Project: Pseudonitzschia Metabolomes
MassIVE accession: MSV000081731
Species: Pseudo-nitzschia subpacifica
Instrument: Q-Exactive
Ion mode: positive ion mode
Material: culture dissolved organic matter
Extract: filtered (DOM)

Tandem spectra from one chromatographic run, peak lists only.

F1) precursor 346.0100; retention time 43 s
strong (>30%): 302.019 112.100
medium (5-30%): 346.010 258.031 243.007 217.028 186.046 174.009 172.030 162.009 99.092
weak (<5%): 229.999 158.014 157.006

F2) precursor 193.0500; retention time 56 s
strong (>30%): 147.048 84.057
medium (5-30%): 193.053 161.027 143.016 97.029 87.026
weak (<5%): 157.032 129.037 122.071 114.014 99.044 81.045 81.034

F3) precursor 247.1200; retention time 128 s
strong (>30%): 215.089
weak (<5%): 229.103 184.097

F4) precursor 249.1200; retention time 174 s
strong (>30%): 249.124 231.113
medium (5-30%): 216.090 203.118
weak (<5%): 188.095 187.086 122.072

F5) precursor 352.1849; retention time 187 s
strong (>30%): 308.194 266.184
weak (<5%): 334.134

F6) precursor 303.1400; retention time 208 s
strong (>30%): 303.141 217.105
medium (5-30%): 245.100

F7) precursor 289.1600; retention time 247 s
strong (>30%): 289.162 271.152
medium (5-30%): 257.136
weak (<5%): 243.139 215.107 199.095 179.108 165.091 162.105 161.097 157.102 147.080 135.080 97.065

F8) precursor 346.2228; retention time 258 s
strong (>30%): 346.226 102.055
medium (5-30%): 328.213 120.066
weak (<5%): 311.149 293.104 159.118 147.118 133.102 119.086 107.086 105.070 95.086 93.070

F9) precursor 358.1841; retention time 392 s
strong (>30%): 358.185
medium (5-30%): 297.167
weak (<5%): 315.178 239.126 99.044

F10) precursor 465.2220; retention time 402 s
strong (>30%): 465.221
medium (5-30%): 363.189 349.138 305.147 291.095 233.054 197.115 145.074
weak (<5%): 407.178 389.167 331.127 247.106 215.125

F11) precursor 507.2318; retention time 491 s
strong (>30%): 507.231 407.180
medium (5-30%): 363.190 291.095 239.125 233.054 199.133 197.115 145.074
weak (<5%): 449.190 447.214 405.200 333.104 247.106

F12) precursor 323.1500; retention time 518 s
strong (>30%): 323.147 263.089 219.099 207.099 181.047 180.039 139.037
medium (5-30%): 305.173 263.123 247.131 191.105 137.021 123.081 93.031

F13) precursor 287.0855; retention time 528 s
strong (>30%): 287.086 254.965 100.076
medium (5-30%): 268.981 187.011
weak (<5%): 269.154 240.910 226.970 173.132 113.060 107.086 95.086 91.054 81.070

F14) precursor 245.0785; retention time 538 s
strong (>30%): 245.078
weak (<5%): 227.143 227.106 199.112 185.133 173.134 157.101 143.085 129.069 124.015 123.080 120.081 83.085 81.070

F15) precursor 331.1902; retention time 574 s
strong (>30%): 331.188 203.107
medium (5-30%): 313.179 285.184 215.106 98.984
weak (<5%): 295.227 227.143 171.080 159.117 145.065 135.117 121.101 81.070

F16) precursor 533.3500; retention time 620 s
strong (>30%): 533.349
weak (<5%): 502.833 117.091

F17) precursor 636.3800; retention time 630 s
strong (>30%): 636.383
weak (<5%): 556.347 502.332 473.308 444.291 415.270 371.242 357.226 313.198 255.156 233.054 197.116 145.074 103.076

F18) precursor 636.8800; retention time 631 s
strong (>30%): 636.884
weak (<5%): 556.842 556.340 502.325 473.309 415.266 371.240 357.223 313.199 299.180 255.156 233.053 145.073 103.075

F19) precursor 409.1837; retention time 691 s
strong (>30%): 172.116 116.053
medium (5-30%): 204.088
weak (<5%): 128.144 89.042

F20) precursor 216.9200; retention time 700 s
strong (>30%): 80.948
medium (5-30%): 90.977
weak (<5%): 107.967

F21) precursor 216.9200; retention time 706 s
strong (>30%): 80.948
medium (5-30%): 90.977
weak (<5%): 107.967

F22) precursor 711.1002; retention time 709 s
strong (>30%): 439.150 371.163
medium (5-30%): 507.138
weak (<5%): 389.175 158.964 90.977

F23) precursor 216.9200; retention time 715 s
strong (>30%): 80.948
medium (5-30%): 90.977
weak (<5%): 107.967

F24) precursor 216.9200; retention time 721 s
strong (>30%): 80.948
medium (5-30%): 90.977
weak (<5%): 107.967

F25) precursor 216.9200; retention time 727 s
strong (>30%): 80.948
medium (5-30%): 90.977
weak (<5%): 107.967

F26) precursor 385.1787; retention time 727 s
strong (>30%): 385.179 324.326
weak (<5%): 303.802 271.079

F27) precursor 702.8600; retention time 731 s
strong (>30%): 226.952 158.964 90.977
medium (5-30%): 430.915 362.927
weak (<5%): 294.939

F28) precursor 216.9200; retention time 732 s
strong (>30%): 80.948
medium (5-30%): 90.977
weak (<5%): 107.967

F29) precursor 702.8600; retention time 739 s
strong (>30%): 226.952 158.964 90.977
medium (5-30%): 430.914 362.927
weak (<5%): 294.939

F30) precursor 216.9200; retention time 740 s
strong (>30%): 80.948
medium (5-30%): 90.977
weak (<5%): 107.967
